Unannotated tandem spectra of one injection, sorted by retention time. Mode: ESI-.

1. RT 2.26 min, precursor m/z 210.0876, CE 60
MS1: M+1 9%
58.0283 [21] 61.9866 [100] 79.9558 [18] 180.0843 [19]

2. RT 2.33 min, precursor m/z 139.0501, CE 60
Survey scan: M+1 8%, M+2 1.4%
74.3750 [11] 75.3595 [12] 80.0365 [100] 92.3426 [12] 95.0600 [24] 125.4949 [12] 133.7195 [17] 134.4745 [12]

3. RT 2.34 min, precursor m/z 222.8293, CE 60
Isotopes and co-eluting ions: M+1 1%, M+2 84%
61.9868 [100] 75.9616 [13] 76.8816 [14] 92.1100 [15] 102.9311 [89] 176.9420 [18] 201.8577 [16]

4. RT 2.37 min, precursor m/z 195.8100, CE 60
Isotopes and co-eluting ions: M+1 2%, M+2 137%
61.9869 [21] 103.9188 [100] 104.9192 [2]

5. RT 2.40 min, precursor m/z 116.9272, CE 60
99.9243 [100] 100.9244 [8] 116.9271 [15]

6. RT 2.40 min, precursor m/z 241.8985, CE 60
61.9869 [19] 103.9187 [100] 104.9192 [1]

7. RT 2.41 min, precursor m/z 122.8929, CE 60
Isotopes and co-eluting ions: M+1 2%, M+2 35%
59.5669 [19] 80.3883 [23] 87.9237 [100] 112.4360 [24] 118.3706 [20]

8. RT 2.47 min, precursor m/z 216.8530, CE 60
61.9869 [100] 99.9245 [94] 100.9245 [9] 110.1049 [7] 116.9273 [11] 124.8896 [75] 190.9020 [6]

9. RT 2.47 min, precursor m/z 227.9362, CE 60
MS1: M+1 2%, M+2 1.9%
61.9869 [75] 93.0444 [100] 99.9239 [77] 103.0283 [52] 113.9228 [57] 115.9188 [53] 178.1786 [54]

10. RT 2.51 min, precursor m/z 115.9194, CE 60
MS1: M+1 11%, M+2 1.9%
97.9298 [2] 99.9243 [100] 115.9193 [2]

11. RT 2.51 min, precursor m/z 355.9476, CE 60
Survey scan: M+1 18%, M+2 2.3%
51.6999 [30] 52.4040 [30] 52.5607 [30] 60.3809 [31] 65.0129 [41] 66.8543 [31] 74.6546 [32] 80.9638 [34] 87.6995 [37] 92.3416 [100] 107.4979 [40] 113.4768 [35] 139.5752 [34] 146.2537 [39] 148.6164 [38]

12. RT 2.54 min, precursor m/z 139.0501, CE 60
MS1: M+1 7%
50.9761 [5] 80.0365 [100] 95.0598 [32] 114.0288 [5]

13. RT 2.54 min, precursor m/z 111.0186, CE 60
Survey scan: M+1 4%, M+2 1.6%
60.8442 [5] 63.5196 [5] 68.0126 [11] 111.0184 [100]

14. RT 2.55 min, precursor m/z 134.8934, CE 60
69.0207 [8] 91.9200 [8] 92.0238 [43] 104.8940 [9] 107.0349 [100]

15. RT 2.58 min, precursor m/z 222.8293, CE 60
61.9867 [100] 79.8324 [14] 92.3415 [27] 102.9310 [99] 132.0408 [16] 158.3572 [17]

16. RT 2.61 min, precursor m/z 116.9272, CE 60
99.9243 [100] 100.9244 [9] 116.9270 [16]

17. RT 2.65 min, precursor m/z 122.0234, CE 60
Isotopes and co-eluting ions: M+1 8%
50.0484 [84] 99.3396 [100]

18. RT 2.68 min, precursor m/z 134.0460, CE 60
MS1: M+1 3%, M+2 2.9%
50.8815 [21] 52.6284 [18] 53.2866 [19] 55.3601 [18] 60.0707 [19] 60.6814 [24] 92.3412 [32] 98.4501 [21] 107.0347 [100] 108.4856 [27] 119.2180 [24] 134.0457 [55]

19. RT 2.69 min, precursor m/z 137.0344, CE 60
66.0333 [11] 71.4169 [5] 75.6778 [4] 84.8098 [4] 92.9185 [9] 93.0443 [100] 100.7263 [5]

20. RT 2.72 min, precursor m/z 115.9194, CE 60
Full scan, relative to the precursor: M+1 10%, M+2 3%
97.9298 [2] 99.9243 [100] 115.9195 [2]

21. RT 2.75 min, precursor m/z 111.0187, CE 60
62.9340 [100]

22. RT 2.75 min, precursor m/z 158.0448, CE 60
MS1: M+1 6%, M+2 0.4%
68.8930 [8] 75.9232 [7] 81.0206 [9] 82.0282 [71] 88.8778 [7] 96.0439 [100] 108.1013 [7] 128.0333 [14] 141.8894 [8]

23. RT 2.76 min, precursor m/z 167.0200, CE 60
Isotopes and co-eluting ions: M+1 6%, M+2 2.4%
58.9403 [10] 61.9869 [21] 69.0077 [45] 79.9559 [100] 80.9634 [22] 96.0188 [22]

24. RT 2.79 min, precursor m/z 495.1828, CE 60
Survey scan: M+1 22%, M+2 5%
58.0284 [6] 59.0124 [100] 61.9868 [26] 71.0124 [11] 72.0074 [5] 89.0227 [37] 100.0385 [12] 158.8020 [5] 182.1985 [6] 337.9410 [6]

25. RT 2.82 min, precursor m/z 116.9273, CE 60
99.9243 [100] 100.9243 [9] 116.9271 [15]

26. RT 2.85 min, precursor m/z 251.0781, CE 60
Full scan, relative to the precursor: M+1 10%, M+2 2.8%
65.0130 [14] 65.9969 [10] 79.9558 [16] 80.9636 [27] 91.0286 [2] 92.0239 [87] 99.9242 [3] 108.0188 [33] 118.0399 [9] 119.9408 [2] 126.0295 [38] 131.9389 [2] 135.0299 [100] 136.0333 [3] 161.0457 [8]

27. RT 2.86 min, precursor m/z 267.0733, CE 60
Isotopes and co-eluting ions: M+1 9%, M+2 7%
79.9557 [37] 80.9635 [34] 93.0442 [7] 108.0188 [100] 126.0298 [8] 133.0149 [7] 151.0250 [10] 174.0885 [6] 183.9938 [6] 261.2385 [7]

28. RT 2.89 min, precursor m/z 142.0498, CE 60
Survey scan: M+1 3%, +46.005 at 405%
58.0283 [100] 82.9436 [34] 99.1081 [40] 137.9763 [38]

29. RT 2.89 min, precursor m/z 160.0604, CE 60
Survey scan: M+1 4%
57.0330 [10] 57.5649 [9] 61.9869 [19] 74.0231 [100] 92.3421 [18] 106.4357 [9] 142.7170 [10]

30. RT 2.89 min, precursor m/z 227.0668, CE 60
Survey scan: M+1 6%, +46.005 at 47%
66.0332 [27] 79.9559 [38] 80.9634 [26] 82.0286 [28] 96.9584 [100] 108.0438 [31]

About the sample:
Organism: Rattus norvegicus
Mass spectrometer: Thermo Q Exactive Orbitrap
Dose: 100 mg/kg body weight
Health: CCl4-induced liver fibrosis
Time: 2 weeks
Material: feces
Sample: chromatography: Reversed phase; ACQUITY UPLC HSS T3 (100 x 2.1mm, 1.8um)
Project: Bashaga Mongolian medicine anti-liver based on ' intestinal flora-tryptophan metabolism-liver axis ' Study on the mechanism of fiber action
